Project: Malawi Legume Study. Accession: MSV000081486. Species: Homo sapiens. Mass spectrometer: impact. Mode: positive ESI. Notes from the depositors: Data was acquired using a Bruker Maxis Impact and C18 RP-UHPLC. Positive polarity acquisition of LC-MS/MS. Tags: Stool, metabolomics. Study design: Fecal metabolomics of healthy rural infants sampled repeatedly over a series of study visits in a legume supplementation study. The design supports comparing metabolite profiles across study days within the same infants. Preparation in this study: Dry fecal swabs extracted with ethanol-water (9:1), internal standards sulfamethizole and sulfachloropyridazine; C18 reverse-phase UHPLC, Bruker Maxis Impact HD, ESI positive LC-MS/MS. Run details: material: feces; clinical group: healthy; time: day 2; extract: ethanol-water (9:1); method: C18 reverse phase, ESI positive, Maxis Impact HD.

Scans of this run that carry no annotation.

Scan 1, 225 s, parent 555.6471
(89.0571,98); (133.0874,100); (166.0891,55); (177.1087,60); (188.1028,46); (221.1356,23); (232.1306,29); (303.1708,23); (549.9673,21); (555.6451,37)

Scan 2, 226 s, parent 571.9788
(89.0580,15); (133.0860,9); (144.0725,11); (177.1148,12); (188.1019,12); (569.2855,11); (569.9734,47); (570.2975,24); (570.3274,17); (571.9777,100)

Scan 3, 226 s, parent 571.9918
(80.0542,21); (89.0586,100); (133.0837,54); (144.0760,34); (166.0894,26); (177.1104,54); (232.1280,18); (254.1362,18); (569.9708,22); (570.3057,26)

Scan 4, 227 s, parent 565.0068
(89.0585,100); (102.0676,28); (124.0807,21); (133.0834,94); (146.0937,18); (155.0965,16); (168.1048,15); (177.1115,89); (199.1257,38); (221.1386,16)

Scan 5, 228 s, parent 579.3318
(89.0581,83); (124.0802,24); (133.0847,100); (146.0934,12); (155.0977,35); (166.0882,17); (177.1104,55); (199.1266,22); (221.1374,42); (265.1609,13)

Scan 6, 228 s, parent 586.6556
(89.0583,12); (133.0847,25); (164.0670,8); (166.0872,8); (177.1111,14); (210.1113,6); (211.1236,5); (343.1623,100); (466.2298,6); (586.6564,15)

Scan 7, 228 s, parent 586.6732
(89.0586,21); (124.0803,11); (133.0857,19); (166.0882,12); (177.1122,10); (210.1159,14); (221.1344,9); (254.1446,10); (343.1620,100); (466.2288,10)

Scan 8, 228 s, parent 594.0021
(89.0590,14); (133.0853,9); (177.1117,8); (199.1215,4); (343.1627,100); (344.1666,27); (345.1688,5); (466.2265,5); (591.3094,42); (592.3168,22)

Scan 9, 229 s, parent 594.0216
(89.0582,17); (133.0842,29); (155.0968,9); (177.1105,19); (199.1245,10); (221.1389,14); (343.1623,100); (344.1646,28); (591.3114,78); (592.3152,38)

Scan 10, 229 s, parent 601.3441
(89.0570,83); (113.0591,21); (124.0811,22); (133.0856,100); (155.0977,23); (166.0913,41); (188.1033,23); (221.1371,44); (301.8412,25); (599.3222,31)

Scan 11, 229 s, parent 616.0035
(133.0826,20); (144.0753,12); (177.1123,8); (188.0994,18); (276.1550,8); (393.9771,8); (540.0034,11); (613.9957,27); (614.3354,29); (616.0047,100)

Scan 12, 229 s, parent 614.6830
(89.0594,100); (133.0869,53); (144.0732,79); (166.0891,67); (177.1097,96); (232.1279,62); (287.1603,61); (298.1711,48); (608.6766,65); (612.6988,64)

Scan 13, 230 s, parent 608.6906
(89.0587,63); (124.0785,27); (133.0847,100); (155.0993,33); (177.1107,75); (180.1008,49); (199.1270,22); (221.1348,23); (243.1547,21); (303.1690,59)

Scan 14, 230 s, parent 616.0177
(89.0580,58); (133.0838,100); (144.0771,44); (146.0934,42); (166.0911,43); (177.1097,80); (188.1036,65); (199.1245,42); (614.0029,57); (614.3500,45)

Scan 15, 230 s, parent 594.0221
(89.0581,8); (133.0845,11); (155.0985,5); (164.0694,4); (211.1208,6); (343.1618,100); (344.1652,27); (466.2292,5); (591.3115,58); (592.3128,28)

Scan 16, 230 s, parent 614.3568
(87.0433,39); (89.0582,100); (133.0855,78); (144.0762,25); (166.0862,36); (177.1111,84); (210.1163,35); (232.1240,43); (254.1416,33); (276.1552,24)

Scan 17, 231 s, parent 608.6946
(80.0534,23); (89.0578,73); (124.0784,31); (133.0838,100); (155.0959,31); (177.1093,70); (180.0987,52); (199.1233,36); (221.1358,25); (303.1685,63)

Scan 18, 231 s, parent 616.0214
(89.0582,100); (133.0842,80); (146.0894,30); (166.0862,43); (177.1105,93); (188.1040,38); (210.1150,30); (221.1343,44); (254.1420,30); (267.9388,41)

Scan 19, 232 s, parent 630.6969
(80.0534,23); (89.0577,100); (133.0860,43); (155.0951,22); (166.0891,33); (177.1111,65); (188.1011,20); (210.1137,28); (221.1382,27); (628.6720,25)

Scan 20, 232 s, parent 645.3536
(89.0578,30); (124.0792,12); (133.0841,42); (166.0869,19); (177.1105,21); (221.1355,14); (232.1269,12); (643.3522,17); (643.7003,24); (645.3488,100)

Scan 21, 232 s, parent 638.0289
(80.0534,23); (87.0425,16); (89.0575,72); (102.0661,14); (133.0842,100); (177.1109,63); (199.1238,14); (221.1368,33); (243.1506,24); (265.1595,19)

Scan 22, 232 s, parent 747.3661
(133.0991,6); (213.1621,6); (245.1531,7); (355.2577,100); (356.2586,13); (373.2697,52); (374.2808,11); (391.2761,9); (400.1183,7); (619.0576,7)

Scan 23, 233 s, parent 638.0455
(89.0574,70); (102.0652,17); (133.0843,100); (146.0940,14); (155.0968,27); (177.1095,100); (199.1248,52); (221.1380,32); (243.1446,15); (265.1602,23)

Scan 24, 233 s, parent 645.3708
(89.0581,100); (133.0834,85); (146.0927,28); (177.1093,62); (190.1153,29); (210.1156,37); (221.1360,29); (276.1530,28); (643.3411,64); (643.6810,30)

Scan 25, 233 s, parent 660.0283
(89.0581,32); (133.0841,19); (144.0724,13); (177.1119,24); (188.1021,22); (232.1286,11); (276.1514,10); (658.0187,14); (658.3705,21); (660.0263,100)

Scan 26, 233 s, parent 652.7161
(89.0580,61); (117.0889,21); (133.0840,100); (146.0942,20); (155.0970,25); (175.0944,17); (177.1094,75); (199.1225,26); (221.1339,27); (243.1501,18)

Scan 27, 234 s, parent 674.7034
(89.0582,41); (133.0831,15); (166.0911,14); (210.1145,12); (221.1349,13); (393.2097,10); (671.3871,15); (672.6891,30); (673.0388,46); (674.7000,100)

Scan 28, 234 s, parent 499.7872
(80.0514,30); (89.0583,100); (102.0665,37); (124.0780,27); (133.0845,81); (146.0905,25); (155.0990,17); (166.0837,17); (177.1098,47); (188.1019,27)

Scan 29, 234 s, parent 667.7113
(87.0422,33); (89.0574,94); (90.0615,32); (133.0835,100); (155.0989,42); (177.1107,99); (199.1224,92); (221.1367,53); (243.1490,24); (622.0190,27)

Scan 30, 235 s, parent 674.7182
(89.0573,69); (102.0688,38); (133.0841,100); (177.1084,41); (188.1005,31); (210.1177,40); (221.1372,31); (232.1243,32); (672.7040,34); (673.0376,31)

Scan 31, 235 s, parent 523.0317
(89.0598,54); (102.0633,32); (133.0848,100); (177.1095,78); (188.1034,58); (483.2541,43); (520.0182,32); (521.2776,74); (521.5280,87); (523.0341,94)

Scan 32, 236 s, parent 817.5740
(213.1631,6); (337.2482,8); (355.2598,100); (356.2632,26); (373.2706,63); (374.2725,18); (391.2809,15); (799.5604,7); (800.5663,4); (817.5763,8)

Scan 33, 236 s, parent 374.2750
(145.1001,7); (159.1167,6); (173.1322,5); (199.1484,5); (213.1637,11); (245.1528,5); (337.2530,6); (355.2616,100); (356.2642,26); (374.2731,7)

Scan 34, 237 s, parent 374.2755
(157.1027,5); (159.1167,7); (161.1341,5); (199.1496,6); (213.1629,6); (337.2555,5); (355.2617,100); (356.2669,21); (357.2689,6); (374.2732,7)

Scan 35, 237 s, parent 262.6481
(187.0847,12); (205.1087,25); (214.1162,16); (215.1185,24); (223.1205,13); (224.1234,91); (242.1441,12); (247.0950,15); (259.1399,18); (261.1095,100)

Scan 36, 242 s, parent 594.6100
(89.0599,81); (124.0816,27); (133.0873,92); (177.1139,56); (188.1051,28); (221.1411,33); (343.1706,100); (344.1730,39); (591.3217,41); (592.3290,33)

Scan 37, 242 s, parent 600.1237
(80.0553,24); (89.0610,80); (102.0694,25); (124.0832,29); (133.0876,100); (146.0957,35); (155.1014,34); (177.1147,74); (199.1292,28); (221.1415,34)

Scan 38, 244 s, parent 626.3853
(89.0612,56); (124.0830,25); (133.0880,100); (144.0796,22); (155.0997,17); (177.1154,48); (188.1063,18); (210.1222,17); (221.1413,28); (623.0422,53)

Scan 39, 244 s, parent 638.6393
(89.0611,77); (102.0690,17); (124.0835,18); (133.0878,100); (155.1028,23); (166.0926,21); (177.1165,58); (188.1078,30); (210.1181,19); (221.1450,22)

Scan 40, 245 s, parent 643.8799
(89.0609,100); (102.0694,26); (124.0822,29); (133.0883,88); (146.0973,23); (177.1153,75); (199.1291,25); (221.1437,46); (243.1563,22); (643.8756,25)

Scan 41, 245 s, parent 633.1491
(89.0614,62); (102.0690,25); (124.0841,31); (133.0889,100); (146.0979,32); (155.1028,28); (177.1158,64); (199.1297,37); (221.1423,43); (265.1724,20)

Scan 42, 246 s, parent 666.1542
(89.0614,99); (102.0692,26); (117.0933,19); (124.0839,24); (133.0890,100); (146.0982,27); (155.1030,17); (168.1111,17); (177.1166,82); (221.1441,42)

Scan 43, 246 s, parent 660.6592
(89.0613,82); (102.0691,33); (133.0902,100); (144.0789,21); (146.0977,26); (166.0957,26); (177.1173,48); (188.1081,39); (199.1328,30); (221.1447,22)

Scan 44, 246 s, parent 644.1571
(89.0615,79); (102.0684,18); (124.0833,33); (133.0897,100); (146.0993,22); (155.1034,38); (177.1172,89); (199.1294,25); (221.1430,40); (243.1613,17)

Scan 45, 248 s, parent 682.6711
(87.0468,24); (89.0609,76); (102.0694,20); (133.0886,100); (144.0803,31); (166.0924,20); (177.1176,60); (199.1286,25); (221.1432,46); (254.1478,20)

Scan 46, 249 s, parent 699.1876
(87.0456,21); (89.0609,69); (102.0697,18); (124.0842,23); (133.0888,100); (146.0980,26); (177.1161,83); (199.1314,31); (221.1444,36); (243.1567,18)

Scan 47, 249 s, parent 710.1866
(87.0455,17); (89.0616,75); (102.0706,18); (124.0835,21); (133.0884,100); (155.1031,22); (177.1166,75); (221.1441,34); (243.1586,24); (265.1696,19)

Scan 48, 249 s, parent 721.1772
(89.0615,82); (124.0843,20); (133.0892,100); (146.0955,17); (155.1028,24); (177.1163,68); (199.1294,23); (221.1437,46); (265.1705,18); (721.1760,57)

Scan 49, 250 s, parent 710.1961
(87.0449,21); (89.0613,93); (102.0697,25); (124.0836,24); (133.0886,100); (177.1168,67); (199.1309,21); (221.1444,47); (243.1571,23); (265.1711,25)

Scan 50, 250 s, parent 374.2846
(119.0885,19); (145.1035,15); (147.1210,19); (159.1197,13); (211.1539,16); (247.1737,39); (337.2579,24); (355.2704,100); (356.2736,34); (374.2855,47)

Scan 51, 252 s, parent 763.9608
(89.0613,77); (102.0687,16); (124.0832,18); (133.0885,100); (146.0973,16); (177.1158,79); (199.1300,22); (221.1429,47); (243.1568,19); (265.1699,22)

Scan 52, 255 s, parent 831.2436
(87.0425,23); (89.0588,72); (117.0896,15); (133.0849,100); (146.0935,15); (177.1120,63); (199.1249,17); (221.1378,30); (243.1502,22); (265.1638,24)

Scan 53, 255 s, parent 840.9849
(87.0426,19); (89.0587,77); (124.0806,21); (133.0850,100); (177.1120,65); (199.1255,18); (221.1382,42); (243.1514,15); (265.1639,23); (840.9813,24)

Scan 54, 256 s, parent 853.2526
(87.0424,17); (89.0585,77); (102.0673,14); (124.0792,14); (133.0851,100); (177.1112,67); (199.1255,20); (221.1368,41); (243.1531,20); (265.1621,27)

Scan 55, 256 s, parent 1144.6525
(89.0594,7); (133.0850,16); (177.1106,10); (210.1174,4); (1141.3364,5); (1141.6700,4); (1142.3248,9); (1142.6616,20); (1143.0015,14); (1144.6500,100)

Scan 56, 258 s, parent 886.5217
(89.0581,74); (117.0890,19); (124.0794,18); (133.0844,100); (177.1102,66); (199.1240,17); (221.1366,47); (243.1491,18); (265.1616,22); (885.0037,22)

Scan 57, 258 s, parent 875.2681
(87.0423,26); (89.0584,97); (102.0672,21); (117.0891,18); (124.0795,22); (133.0839,100); (177.1095,70); (221.1370,42); (243.1494,28); (265.1652,26)

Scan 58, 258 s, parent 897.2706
(87.0429,14); (89.0582,70); (117.0889,20); (124.0783,18); (133.0843,100); (177.1100,55); (221.1365,29); (243.1471,19); (265.1613,19); (895.7542,16)

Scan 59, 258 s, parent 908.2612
(89.0586,75); (117.0903,19); (124.0792,20); (133.0841,84); (177.1118,65); (221.1367,30); (265.1624,19); (309.1890,14); (905.5162,19); (908.2597,100)

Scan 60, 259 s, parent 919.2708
(87.0422,20); (89.0576,100); (124.0783,17); (133.0829,100); (177.1091,66); (221.1349,40); (243.1482,24); (265.1619,19); (917.7631,34); (919.2620,73)

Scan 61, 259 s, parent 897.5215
(87.0422,23); (89.0574,91); (102.0654,20); (117.0891,20); (124.0785,27); (133.0833,100); (177.1092,71); (199.1243,20); (221.1345,34); (265.1592,28)

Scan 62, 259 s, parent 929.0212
(87.0419,24); (89.0575,80); (124.0778,18); (133.0836,100); (146.0916,18); (166.0856,18); (177.1089,72); (221.1334,40); (265.1602,20); (929.0209,35)

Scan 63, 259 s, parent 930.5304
(89.0566,73); (117.0869,20); (133.0821,100); (155.0938,21); (177.1067,55); (199.1212,19); (221.1317,34); (265.1568,22); (928.7647,21); (929.0170,33)

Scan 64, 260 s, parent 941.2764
(87.0417,20); (89.0567,78); (117.0871,23); (133.0822,100); (177.1076,74); (221.1336,33); (243.1459,19); (265.1554,24); (939.7733,45); (941.2650,85)

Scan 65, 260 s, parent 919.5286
(87.0405,21); (89.0560,64); (102.0635,14); (133.0821,100); (177.1069,51); (199.1196,16); (221.1339,26); (243.1462,19); (265.1589,27); (918.0045,18)

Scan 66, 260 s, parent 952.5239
(89.0566,73); (133.0821,92); (177.1072,54); (221.1320,25); (243.1460,18); (265.1580,21); (949.7937,21); (950.7738,33); (951.0223,49); (952.5185,100)

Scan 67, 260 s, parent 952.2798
(89.0556,94); (102.0630,17); (117.0862,21); (124.0766,27); (131.0650,16); (133.0802,100); (177.1052,61); (221.1293,36); (265.1545,16); (950.7580,34)

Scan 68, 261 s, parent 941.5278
(89.0561,88); (124.0757,20); (133.0808,100); (146.0890,26); (177.1051,66); (221.1300,31); (243.1423,27); (265.1521,22); (357.2663,46); (358.2725,20)

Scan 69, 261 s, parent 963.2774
(87.0404,18); (89.0556,68); (124.0758,24); (133.0806,100); (177.1049,63); (221.1298,44); (243.1393,14); (265.1543,27); (397.2529,15); (961.7623,22)

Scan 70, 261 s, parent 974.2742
(87.0406,22); (89.0555,70); (133.0806,100); (177.1036,50); (199.1180,12); (221.1308,30); (265.1510,17); (971.7913,14); (972.0423,19); (974.2693,77)

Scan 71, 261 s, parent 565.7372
(80.0510,29); (87.0399,18); (89.0554,91); (102.0629,43); (124.0757,54); (133.0801,100); (146.0878,37); (155.0932,26); (177.1050,70); (221.1296,25)

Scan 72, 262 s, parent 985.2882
(87.0402,16); (89.0546,50); (124.0754,20); (133.0807,100); (177.1042,59); (221.1262,40); (287.1667,14); (309.1767,16); (983.5266,14); (983.7873,21)

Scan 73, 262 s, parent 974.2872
(80.0509,31); (87.0398,28); (89.0551,74); (117.0864,24); (133.0803,100); (177.1043,65); (221.1331,28); (243.1405,26); (265.1566,36); (972.7812,24)

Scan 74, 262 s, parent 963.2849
(87.0403,18); (89.0554,77); (102.0639,17); (117.0863,22); (133.0807,100); (177.1049,70); (190.1139,21); (221.1267,17); (243.1427,23); (397.2523,60)

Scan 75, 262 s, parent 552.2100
(80.0517,29); (89.0564,92); (102.0642,41); (124.0768,41); (133.0817,100); (146.0892,35); (155.0950,23); (168.1018,19); (177.1070,66); (529.1955,27)

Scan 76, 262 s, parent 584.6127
(80.0517,24); (89.0563,84); (102.0645,39); (124.0766,48); (133.0817,100); (146.0893,34); (155.0944,25); (168.1021,18); (177.1066,64); (221.1319,24)

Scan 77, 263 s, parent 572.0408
(80.0517,28); (87.0409,20); (89.0564,86); (102.0641,46); (124.0769,48); (133.0817,100); (146.0896,37); (155.0943,29); (177.1068,70); (221.1313,23)

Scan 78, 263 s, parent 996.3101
(89.0564,89); (102.0634,40); (117.0868,37); (124.0774,32); (133.0805,100); (177.1050,86); (221.1329,72); (243.1443,28); (265.1564,36); (994.7941,54)

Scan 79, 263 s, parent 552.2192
(80.0525,34); (89.0573,86); (102.0664,29); (124.0781,60); (133.0833,100); (146.0909,45); (177.1091,54); (413.2284,44); (511.1942,29); (529.2037,87)

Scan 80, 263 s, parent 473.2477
(124.0792,5); (133.0846,6); (135.1144,8); (149.1303,12); (175.1458,6); (195.1336,6); (207.1318,6); (357.2723,100); (358.2736,27); (375.2824,7)

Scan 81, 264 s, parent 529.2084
(80.0538,35); (89.0586,95); (102.0669,48); (124.0804,54); (133.0846,100); (146.0935,42); (155.0978,25); (177.1103,53); (199.1244,18); (221.1367,23)

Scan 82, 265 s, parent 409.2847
(135.1164,12); (145.0972,13); (159.1124,28); (161.1278,12); (187.1441,15); (337.2439,30); (355.2552,100); (356.2583,28); (373.2670,66); (374.2687,20)

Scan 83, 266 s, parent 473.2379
(135.1118,4); (175.1392,4); (201.1554,4); (257.2171,5); (275.1892,4); (357.2645,100); (358.2697,18); (359.2765,6); (375.2734,15); (376.2850,5)

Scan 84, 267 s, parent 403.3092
(129.0854,5); (135.1121,6); (213.1585,6); (253.1878,11); (323.2639,6); (349.2816,8); (367.2905,16); (385.3007,100); (386.3019,36); (403.3102,34)

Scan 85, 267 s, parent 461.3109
(89.0570,5); (102.0658,4); (124.0783,7); (177.1001,5); (409.2533,4); (447.3243,4); (457.0717,5); (458.8140,9); (459.2958,7); (461.3083,100)

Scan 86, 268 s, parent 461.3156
(119.0834,17); (162.1110,20); (243.9048,10); (247.0416,10); (255.1183,10); (356.0494,12); (385.1603,10); (409.2683,15); (438.5267,11); (461.3184,100)

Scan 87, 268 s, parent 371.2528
(133.0948,6); (147.1174,5); (159.1129,6); (245.1500,10); (247.1697,6); (265.1936,6); (335.2360,9); (353.2450,18); (354.2376,4); (371.2516,100)

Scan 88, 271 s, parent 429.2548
(171.1144,9); (231.1689,9); (355.2545,69); (356.2584,31); (357.2648,10); (373.2706,26); (374.2716,16); (394.2085,9); (411.2104,13); (429.2541,100)

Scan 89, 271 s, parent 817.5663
(213.1600,5); (245.1503,4); (337.2469,4); (355.2573,100); (356.2606,25); (373.2677,58); (374.2703,16); (391.2779,5); (799.5577,6); (817.5664,21)

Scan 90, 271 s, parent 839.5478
(355.2574,10); (356.2610,4); (431.2693,100); (432.2727,27); (433.2770,5); (449.2792,7); (465.2434,4); (632.4006,6); (632.9022,5); (839.5480,25)

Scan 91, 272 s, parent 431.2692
(355.2585,13); (356.2595,10); (357.2615,2); (377.7469,1); (393.2022,2); (411.2123,5); (412.2206,3); (428.7606,2); (429.2236,3); (431.2696,100)

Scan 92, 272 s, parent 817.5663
(213.1606,5); (337.2465,5); (355.2573,100); (356.2607,25); (373.2674,74); (374.2705,19); (391.2777,7); (799.5566,11); (800.5593,6); (817.5668,34)

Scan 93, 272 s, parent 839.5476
(355.2565,13); (356.2601,5); (373.2686,5); (431.2693,100); (432.2734,28); (433.2757,5); (449.2790,7); (465.2450,5); (632.4003,6); (839.5479,24)

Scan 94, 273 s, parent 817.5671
(245.1503,4); (337.2444,4); (355.2572,100); (356.2601,26); (357.2621,4); (373.2674,65); (374.2698,16); (391.2790,6); (799.5574,7); (817.5677,26)

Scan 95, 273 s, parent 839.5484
(355.2575,9); (356.2605,5); (373.2672,4); (431.2693,100); (432.2731,28); (433.2758,6); (449.2789,7); (465.2460,4); (632.3981,5); (839.5473,25)

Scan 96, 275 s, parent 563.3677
(89.0568,10); (102.0654,11); (124.0785,10); (133.0844,22); (146.0925,6); (155.0991,8); (168.1067,5); (177.1097,17); (178.1174,6); (563.3657,100)

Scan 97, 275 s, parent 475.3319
(144.0542,8); (202.9920,9); (355.2546,22); (356.2421,15); (357.2775,16); (428.2652,14); (431.2636,11); (453.2442,11); (465.2554,16); (475.3290,100)

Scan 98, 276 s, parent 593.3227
(133.0845,16); (180.0994,100); (181.1039,18); (303.1632,78); (304.1667,23); (343.1633,62); (344.1634,26); (468.2400,25); (591.3055,31); (593.3221,22)

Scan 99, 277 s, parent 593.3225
(133.0856,21); (180.0997,94); (181.1045,22); (303.1670,100); (304.1742,19); (343.1609,65); (344.1656,27); (468.2463,20); (591.3024,38); (593.3239,26)

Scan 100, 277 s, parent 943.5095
(129.0505,22); (147.0630,21); (217.1943,25); (405.3471,22); (423.3550,96); (424.3575,29); (441.3670,100); (635.3983,26); (797.4414,23); (943.5145,26)

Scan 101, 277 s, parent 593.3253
(89.0577,19); (102.0655,20); (180.0984,84); (303.1665,100); (304.1694,28); (343.1602,57); (344.1671,21); (468.2394,23); (591.3107,50); (593.3226,30)

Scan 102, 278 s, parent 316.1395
(124.0725,14); (149.0586,52); (180.0991,100); (222.0404,17); (224.0565,18); (240.0499,31); (242.0673,31); (258.0613,19); (289.1262,10); (303.1741,23)

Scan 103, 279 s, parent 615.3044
(177.1082,11); (180.0997,18); (202.0814,36); (303.1637,12); (313.1487,75); (314.1492,20); (325.1483,28); (413.2343,10); (511.1946,14); (615.3032,100)

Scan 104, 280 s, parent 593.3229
(124.0736,5); (180.0994,67); (181.1029,9); (303.1658,100); (304.1684,19); (343.1600,12); (344.1667,7); (468.2421,16); (469.2447,5); (593.3229,25)

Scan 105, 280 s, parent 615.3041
(146.0547,5); (180.0998,14); (202.0815,29); (303.1666,16); (313.1482,48); (314.1507,10); (325.1470,27); (326.1505,6); (347.1230,6); (615.3051,100)

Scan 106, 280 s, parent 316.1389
(124.0753,8); (149.0587,14); (180.0991,100); (181.1041,11); (222.0420,16); (224.0548,9); (240.0511,33); (258.0609,15); (303.1674,40); (304.1672,7)

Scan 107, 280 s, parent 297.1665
(125.0814,18); (126.0897,44); (131.0712,31); (154.0745,41); (164.0663,13); (166.0838,100); (180.0994,62); (181.1033,14); (235.1251,39); (291.1688,14)

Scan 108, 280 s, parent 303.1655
(124.0768,14); (139.0145,7); (139.1149,8); (180.0995,100); (181.1016,10); (213.0369,7); (228.1439,10); (240.2362,8); (244.8814,8); (303.1640,26)

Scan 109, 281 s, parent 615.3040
(146.0557,8); (180.0987,14); (202.0806,41); (303.1655,20); (313.1480,61); (314.1491,10); (325.1486,29); (326.1510,7); (511.1985,7); (615.3044,100)

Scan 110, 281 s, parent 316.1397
(124.0743,20); (149.0597,13); (180.0991,100); (181.1005,10); (204.0309,13); (222.0402,32); (240.0512,50); (303.1667,66); (304.1712,18); (316.1379,12)

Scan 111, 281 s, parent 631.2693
(89.0572,18); (133.0840,14); (177.1111,9); (180.0977,20); (240.0494,9); (303.1674,14); (347.1230,31); (365.1337,57); (366.1397,11); (631.2690,100)

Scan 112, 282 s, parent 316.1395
(124.0739,8); (149.0572,21); (180.0998,100); (181.1022,8); (222.0391,7); (240.0516,25); (258.0610,9); (303.1664,28); (304.1621,8); (316.1384,10)

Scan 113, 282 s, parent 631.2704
(89.0583,17); (133.0818,17); (177.1057,19); (180.0985,14); (347.1268,23); (365.1301,28); (366.1333,12); (506.1952,12); (508.1968,11); (631.2698,100)

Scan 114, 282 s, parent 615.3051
(180.1016,27); (202.0820,43); (313.1469,93); (314.1525,18); (325.1489,30); (413.2290,24); (493.1844,23); (511.1996,34); (529.2004,15); (615.3030,100)

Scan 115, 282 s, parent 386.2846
(91.0569,7); (95.0842,16); (125.0583,7); (183.1616,8); (221.1923,7); (305.8991,7); (327.2139,11); (335.1116,8); (338.1292,7); (386.2847,100)

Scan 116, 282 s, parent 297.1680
(85.0264,13); (120.0818,11); (125.0824,16); (126.0890,47); (131.0716,30); (154.0758,49); (166.0828,100); (180.1011,55); (235.1293,23); (271.1409,11)

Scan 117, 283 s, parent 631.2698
(124.0788,21); (133.0858,18); (177.1118,21); (199.1225,19); (240.0528,18); (329.1100,18); (347.1211,36); (365.1320,46); (508.2050,18); (631.2718,100)

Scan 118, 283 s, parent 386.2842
(95.0828,17); (109.0997,13); (123.1155,10); (143.0778,12); (165.1611,11); (177.1240,9); (183.1768,18); (201.1595,14); (353.2375,12); (386.2865,100)
